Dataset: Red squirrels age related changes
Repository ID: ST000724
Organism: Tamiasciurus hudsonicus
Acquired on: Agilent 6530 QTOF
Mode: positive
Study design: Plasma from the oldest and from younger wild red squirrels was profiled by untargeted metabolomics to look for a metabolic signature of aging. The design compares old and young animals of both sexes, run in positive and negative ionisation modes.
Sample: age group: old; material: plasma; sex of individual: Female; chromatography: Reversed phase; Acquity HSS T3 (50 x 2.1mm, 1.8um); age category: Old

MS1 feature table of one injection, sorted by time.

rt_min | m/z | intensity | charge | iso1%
10.82 | 233.080 | 7.2e3 | 1 | 14
10.82 | 227.176 | 3.5e3 | 2 | 26
10.82 | 184.992 | 3.4e3 | - | -
10.82 | 345.190 | 3.2e3 | - | -
10.83 | 453.344 | 8.0e3 | 1 | 24
10.83 | 179.104 | 4.1e3 | - | -
10.83 | 301.163 | 2.7e3 | - | -
10.83 | 285.096 | 9.2e3 | - | -
10.83 | 126.978 | 5.7e3 | - | -
10.83 | 171.149 | 4.0e3 | - | -
10.83 | 269.137 | 2.9e3 | 1 | 24
10.84 | 392.704 | 5.3e3 | 1 | 12
10.85 | 393.200 | 3.7e3 | - | -
10.87 | 337.127 | 7.5e3 | - | -
10.87 | 315.145 | 6.7e3 | 1 | 19
10.88 | 247.094 | 5.9e3 | - | -
10.93 | 237.112 | 6.5e3 | - | -
10.94 | 233.077 | 3.1e3 | - | -
10.95 | 125.096 | 7.9e3 | - | -
10.95 | 206.139 | 5.5e3 | - | -
10.95 | 227.062 | 5.1e3 | 1 | 15
10.95 | 97.101 | 2.8e3 | 1 | 14
10.96 | 185.117 | 1.2e4 | 1 | 13
10.96 | 134.547 | 5.6e3 | - | -
10.96 | 284.058 | 4.5e3 | - | -
10.96 | 268.087 | 3.3e3 | - | -
10.96 | 203.128 | 2.6e3 | - | -
10.97 | 189.112 | 9.1e3 | 1 | 15
11.03 | 189.023 | 3.4e3 | - | -
11.04 | 246.023 | 4.5e3 | 1 | 21
11.04 | 253.067 | 2.8e3 | - | -
11.04 | 230.052 | 2.8e3 | - | -
11.12 | 184.994 | 3.1e3 | - | -
11.13 | 345.132 | 4.3e3 | 1 | 17
11.13 | 323.150 | 6.8e3 | 1 | 20
11.13 | 251.126 | 6.4e3 | 1 | 18
11.13 | 245.118 | 2.9e3 | - | -
11.15 | 201.112 | 8.2e3 | 1 | 18
11.16 | 218.139 | 3.6e3 | - | -
11.24 | 209.095 | 4.8e3 | - | -
11.25 | 237.111 | 3.2e3 | - | -
11.27 | 227.126 | 1.5e4 | 1 | 12
11.28 | 155.107 | 6.8e3 | 1 | 12
11.28 | 195.100 | 1.0e4 | - | -
11.31 | 315.158 | 3.1e3 | - | -
11.32 | 217.048 | 1.6e4 | 1 | 12
11.32 | 318.166 | 1.5e4 | 2 | 34
11.32 | 608.386 | 1.1e4 | 1 | 28
11.32 | 307.175 | 8.8e3 | 2 | 29
11.32 | 591.360 | 8.5e3 | 1 | 29
11.32 | 315.688 | 4.5e3 | 2 | 34
11.32 | 184.993 | 3.8e3 | - | -
11.32 | 296.185 | 3.5e3 | 2 | 29
11.33 | 163.040 | 7.1e3 | 1 | 19
11.43 | 363.165 | 3.5e3 | 1 | 21
11.43 | 345.156 | 2.8e3 | - | -
11.50 | 126.088 | 2.7e3 | - | -
11.51 | 229.142 | 5.1e3 | - | -
11.51 | 184.994 | 3.6e3 | - | -
11.56 | 258.207 | 3.3e3 | 1 | 21
11.57 | 139.112 | 7.0e3 | - | -
11.58 | 157.122 | 8.0e3 | 1 | 12
11.58 | 367.233 | 2.9e3 | - | -
11.58 | 197.115 | 9.7e3 | 1 | 12
11.59 | 389.215 | 6.3e3 | 1 | 21
11.59 | 384.260 | 4.0e3 | 1 | 18
11.60 | 395.206 | 2.9e3 | 1 | 24
11.60 | 203.080 | 2.6e3 | - | -
11.63 | 429.173 | 2.7e3 | - | -
11.64 | 184.995 | 3.8e3 | - | -
11.66 | 231.170 | 3.6e3 | - | -
11.67 | 374.254 | 3.3e3 | 1 | 31
11.68 | 149.001 | 2.6e3 | - | -
11.73 | 267.124 | 2.8e3 | - | -
11.77 | 158.005 | 4.0e3 | - | -
11.79 | 657.366 | 1.1e4 | 1 | 30
11.79 | 318.196 | 5.0e3 | 2 | 38
11.80 | 340.179 | 1.3e4 | 2 | 40
11.80 | 329.187 | 9.8e3 | 2 | 38
11.80 | 337.700 | 6.2e3 | 2 | 39
11.80 | 652.412 | 6.0e3 | 1 | 33
11.80 | 635.385 | 4.3e3 | 1 | 43
11.86 | 191.085 | 9.6e3 | 1 | 14
11.86 | 190.086 | 8.2e3 | - | -
11.86 | 212.070 | 5.1e3 | - | -
11.86 | 131.063 | 2.7e3 | - | -
11.87 | 213.067 | 6.1e3 | - | -
11.87 | 184.991 | 4.0e3 | - | -
11.91 | 331.119 | 5.7e3 | 1 | 22
11.92 | 515.152 | 4.1e3 | 1 | 31
11.93 | 183.100 | 3.3e3 | - | -
11.97 | 230.176 | 4.3e3 | - | -
12.01 | 184.994 | 3.9e3 | - | -
12.03 | 258.207 | 3.4e3 | 1 | 19
12.04 | 361.141 | 8.3e3 | - | -
12.04 | 383.127 | 2.7e3 | - | -
12.08 | 413.122 | 5.4e3 | 1 | 25
12.08 | 408.168 | 2.9e3 | 1 | 34
12.10 | 345.189 | 5.1e3 | 1 | 18
12.23 | 362.192 | 1.2e4 | 2 | 34
